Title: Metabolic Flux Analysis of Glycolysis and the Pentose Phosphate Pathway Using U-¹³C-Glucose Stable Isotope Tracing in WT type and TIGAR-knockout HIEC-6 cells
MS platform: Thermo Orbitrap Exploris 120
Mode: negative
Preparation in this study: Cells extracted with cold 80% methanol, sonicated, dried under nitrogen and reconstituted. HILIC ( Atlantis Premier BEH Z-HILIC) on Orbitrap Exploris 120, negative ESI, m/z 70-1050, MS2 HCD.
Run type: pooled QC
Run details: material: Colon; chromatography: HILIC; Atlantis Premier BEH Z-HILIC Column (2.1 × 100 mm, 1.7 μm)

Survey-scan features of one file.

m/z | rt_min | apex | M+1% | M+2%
291.0907 | 0.34 | 2.5e4 | - | -
393.2775 | 0.34 | 1.9e5 | - | -
367.2308 | 0.34 | 1.6e5 | - | -
313.0785 | 0.34 | 1.3e5 | - | -
167.8343 | 0.34 | 1.2e5 | - | -
242.1760 | 0.34 | 1.2e5 | - | -
390.2397 | 0.34 | 1.1e5 | - | -
219.1753 | 0.34 | 6.4e4 | - | -
395.2754 | 0.34 | 6.1e4 | - | -
367.3583 | 0.34 | 5.3e4 | - | -
353.3423 | 0.34 | 4.7e4 | - | -
395.2611 | 0.34 | 3.9e4 | - | -
285.1340 | 0.34 | 2.9e4 | - | -
365.3423 | 0.35 | 2.5e5 | 29 | -
205.1597 | 0.35 | 2.3e5 | - | -
233.1547 | 0.35 | 1.8e5 | - | -
321.2084 | 0.35 | 1.3e5 | - | -
385.3074 | 0.35 | 1.0e5 | - | -
371.0662 | 0.35 | 6.6e4 | - | -
294.2434 | 0.35 | 5.4e4 | - | -
359.1652 | 0.35 | 5.3e4 | - | -
373.0449 | 0.36 | 2.3e5 | 31 | -
355.2639 | 0.36 | 2.2e5 | - | -
331.2647 | 0.36 | 1.9e5 | - | -
167.1441 | 0.36 | 1.8e5 | - | -
154.0636 | 0.36 | 1.7e5 | - | -
333.2802 | 0.36 | 1.3e5 | - | -
357.2800 | 0.36 | 1.3e5 | - | -
216.0817 | 0.36 | 7.9e4 | - | -
356.2803 | 0.36 | 7.9e4 | - | -
335.2956 | 0.36 | 6.6e4 | - | -
297.3021 | 0.37 | 2.2e5 | - | -
298.1293 | 0.37 | 1.9e5 | - | -
381.2441 | 0.37 | 1.9e5 | - | -
294.1811 | 0.37 | 1.8e5 | - | -
383.1892 | 0.37 | 1.7e5 | - | -
240.0587 | 0.37 | 1.7e5 | - | -
194.0822 | 0.37 | 1.2e5 | - | -
293.2484 | 0.37 | 1.2e5 | - | -
317.1394 | 0.37 | 1.1e5 | - | -
323.2576 | 0.37 | 1.1e5 | - | -
351.2521 | 0.37 | 1.0e5 | - | -
385.2359 | 0.37 | 8.4e4 | - | -
213.1498 | 0.37 | 7.7e4 | - | -
191.1077 | 0.37 | 6.6e4 | - | -
383.2204 | 0.37 | 5.8e4 | - | -
383.1422 | 0.37 | 5.4e4 | - | -
383.2958 | 0.37 | 5.0e4 | - | -
353.1980 | 0.37 | 2.5e5 | - | -
289.0872 | 0.37 | 2.4e5 | - | -
295.2952 | 0.37 | 2.1e5 | - | -
299.3086 | 0.37 | 2.0e5 | - | -
347.2032 | 0.37 | 1.6e5 | - | -
293.2885 | 0.37 | 1.4e5 | - | -
183.0125 | 0.37 | 1.1e5 | - | -
349.2364 | 0.37 | 1.1e5 | - | -
374.2912 | 0.37 | 1.0e5 | - | -
397.2263 | 0.37 | 9.6e4 | - | -
179.1076 | 0.37 | 9.1e4 | - | -
396.1460 | 0.37 | 8.2e4 | - | -
153.0920 | 0.37 | 7.4e4 | - | -
291.2323 | 0.37 | 7.2e4 | - | -
313.1918 | 0.37 | 6.2e4 | - | -
181.1598 | 0.37 | 5.9e4 | - | -
159.9426 | 0.37 | 5.2e4 | - | -
235.1214 | 0.37 | 5.1e4 | - | -
166.0509 | 0.38 | 2.2e5 | - | -
161.0216 | 0.38 | 2.0e5 | - | -
160.0376 | 0.38 | 1.9e5 | - | -
323.2207 | 0.38 | 1.8e5 | - | -
171.1026 | 0.38 | 1.7e5 | - | -
355.1580 | 0.38 | 1.7e5 | - | -
393.1713 | 0.38 | 1.1e5 | - | -
353.3065 | 0.38 | 9.7e4 | - | -
351.2191 | 0.38 | 9.2e4 | - | -
187.0975 | 0.38 | 8.9e4 | - | -
361.2368 | 0.38 | 8.8e4 | - | -
197.1182 | 0.38 | 8.4e4 | - | -
381.2299 | 0.38 | 6.9e4 | - | -
379.2254 | 0.38 | 6.7e4 | - | -
288.9791 | 0.38 | 6.5e4 | - | -
341.3057 | 0.38 | 6.4e4 | - | -
320.2208 | 0.38 | 5.1e4 | - | -
323.1684 | 0.39 | 1.9e5 | - | -
335.2204 | 0.39 | 1.9e5 | - | -
158.0610 | 0.39 | 1.8e5 | - | -
312.2542 | 0.39 | 1.4e5 | - | -
271.2864 | 0.39 | 1.3e5 | - | -
321.2198 | 0.39 | 9.5e4 | - | -
209.1181 | 0.39 | 8.8e4 | - | -
207.1027 | 0.39 | 7.5e4 | - | -
163.0764 | 0.39 | 5.1e4 | - | -
221.1183 | 0.39 | 4.4e4 | - | -
257.1391 | 0.39 | 1.2e5 | - | -
238.0719 | 0.39 | 1.1e5 | - | -
255.5099 | 0.39 | 9.4e4 | - | -
263.2504 | 0.39 | 9.3e4 | - | -
223.0385 | 0.39 | 7.2e4 | - | -
390.2683 | 0.39 | 7.2e4 | - | -
364.2260 | 0.39 | 5.7e4 | - | -
